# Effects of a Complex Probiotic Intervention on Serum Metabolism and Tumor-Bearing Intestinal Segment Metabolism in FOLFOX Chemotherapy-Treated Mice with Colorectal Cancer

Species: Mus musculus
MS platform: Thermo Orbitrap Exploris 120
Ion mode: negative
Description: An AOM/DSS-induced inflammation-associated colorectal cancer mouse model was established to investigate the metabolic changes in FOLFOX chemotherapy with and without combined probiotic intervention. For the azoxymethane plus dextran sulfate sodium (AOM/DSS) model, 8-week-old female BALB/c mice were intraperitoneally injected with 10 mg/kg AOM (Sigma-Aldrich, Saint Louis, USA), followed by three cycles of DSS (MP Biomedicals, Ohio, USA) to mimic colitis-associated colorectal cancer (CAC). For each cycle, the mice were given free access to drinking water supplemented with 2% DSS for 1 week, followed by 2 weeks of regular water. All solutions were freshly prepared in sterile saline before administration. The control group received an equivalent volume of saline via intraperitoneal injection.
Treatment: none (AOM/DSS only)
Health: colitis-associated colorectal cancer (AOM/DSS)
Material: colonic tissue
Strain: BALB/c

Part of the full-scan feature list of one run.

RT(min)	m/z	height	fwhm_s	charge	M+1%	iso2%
0.78	949.611	3.6e5	9	-	-	-
0.78	192.039	3.0e5	17	-	-	-
0.78	113.991	2.4e5	20	-	-	-
0.78	209.988	2.1e5	12	-	-	-
0.79	701.312	6.2e5	13	1	39	-
0.79	479.299	5.5e5	4	-	-	-
0.79	413.162	4.8e5	5	-	-	-
0.79	391.178	3.9e5	4	-	-	-
0.79	513.201	3.9e5	14	-	-	-
0.79	169.011	3.4e5	10	-	-	-
0.79	908.550	2.5e5	12	-	-	-
0.79	304.028	2.2e5	11	-	-	-
0.80	83.013	1.0e6	20	-	-	-
0.80	662.352	6.4e5	5	-	-	-
0.80	346.040	4.5e5	10	-	-	-
0.80	128.035	3.7e5	24	-	-	-
0.82	375.183	1.8e6	7	1	15	-
0.82	407.172	1.2e6	3	-	-	-
0.82	663.333	9.4e5	6	1	44	-
0.82	123.975	2.3e5	23	-	-	-
0.82	167.001	2.2e5	7	-	-	-
0.82	154.014	2.1e5	13	-	-	-
0.82	485.201	1.9e5	12	-	-	-
0.83	339.252	1.4e6	3	-	-	-
0.83	471.310	1.0e6	7	1	35	-
0.83	287.007	5.5e5	8	-	-	-
0.83	393.226	5.2e5	9	-	-	-
0.83	383.064	5.2e5	11	-	-	-
0.83	331.190	4.8e5	3	-	-	-
0.83	143.071	4.0e5	4	-	-	-
0.83	94.029	2.4e5	19	-	-	-
0.83	190.007	1.9e5	19	-	-	-
0.84	465.284	2.2e6	3	1	32	-
0.84	145.014	1.4e6	20	-	-	-
0.84	596.305	1.3e6	3	-	-	-
0.84	597.286	1.2e6	3	-	-	-
0.84	227.091	9.9e5	2	-	-	-
0.84	579.279	8.6e5	3	-	-	-
0.84	145.086	7.9e5	7	-	-	-
0.84	551.267	7.6e5	5	-	-	-
0.84	468.259	6.7e5	3	-	-	-
0.84	72.993	5.2e5	22	-	-	-
0.84	703.327	5.0e5	9	1	33	-
0.84	668.302	4.5e5	12	-	-	-
0.84	259.028	4.1e5	10	-	-	-
0.84	377.198	3.7e5	8	-	-	-
0.84	175.013	3.3e5	13	-	-	-
0.84	289.030	2.8e5	12	-	-	-
0.84	560.269	2.5e5	15	-	-	-
0.84	121.999	2.3e5	5	-	-	-
0.84	545.257	2.0e5	7	-	-	-
0.85	85.029	2.0e6	22	-	-	-
0.85	383.045	2.0e6	13	1	12	-
0.85	79.957	1.7e6	46	-	-	-
0.85	389.057	8.8e5	5	-	-	-
0.85	227.022	8.4e5	11	-	-	-
0.85	235.104	3.3e5	5	-	-	-
0.85	238.008	3.2e5	21	-	-	-
0.85	373.167	3.2e5	6	-	-	-
0.85	292.030	2.9e5	16	-	-	-
0.85	138.970	2.6e5	29	-	-	-
0.85	305.011	2.4e5	12	-	-	-
0.85	120.979	1.7e5	12	-	-	-
0.86	381.029	9.1e5	14	-	-	-
0.86	198.028	7.0e5	6	-	-	-
0.86	290.944	6.2e5	13	-	-	-
0.86	148.040	5.4e5	22	-	-	-
0.86	255.035	5.3e5	15	-	-	-
0.86	282.008	3.9e5	5	-	-	-
0.86	257.175	3.0e5	4	-	-	-
0.86	369.006	2.8e5	13	-	-	-
0.86	471.240	2.7e5	3	-	-	-
0.86	409.188	2.7e5	12	-	-	-
0.86	280.029	2.7e5	13	-	-	-
0.86	393.028	2.6e5	5	-	-	-
0.86	502.140	2.6e5	5	-	-	-
0.86	386.032	2.5e5	5	-	-	-
0.86	87.012	2.3e5	13	-	-	-
0.86	80.965	2.3e5	18	-	-	-
0.86	312.002	2.3e5	11	-	-	-
0.86	307.066	2.1e5	16	-	-	-
0.87	154.025	7.6e5	6	-	-	-
0.87	535.272	5.8e5	5	1	32	-
0.87	330.012	4.1e5	9	-	-	-
0.87	327.216	3.4e5	6	-	-	-
0.87	689.313	2.3e5	11	-	-	-
0.87	281.050	1.7e5	11	-	-	-
0.88	183.015	7.0e5	18	-	-	-
0.88	505.263	6.4e5	4	-	-	-
0.88	523.273	6.2e5	5	-	-	-
0.88	394.243	5.9e5	5	1	29	-
0.88	324.073	4.1e5	5	-	-	-
0.88	431.092	3.8e5	6	-	-	-
0.88	259.045	3.5e5	7	-	-	-
0.88	522.289	3.3e5	5	-	-	-
0.88	351.055	2.9e5	12	-	-	-
0.88	611.305	2.8e5	5	-	-	-
0.88	82.954	2.5e5	22	-	-	-
0.88	395.108	2.0e5	6	-	-	-
0.89	451.305	1.9e6	4	1	30	-
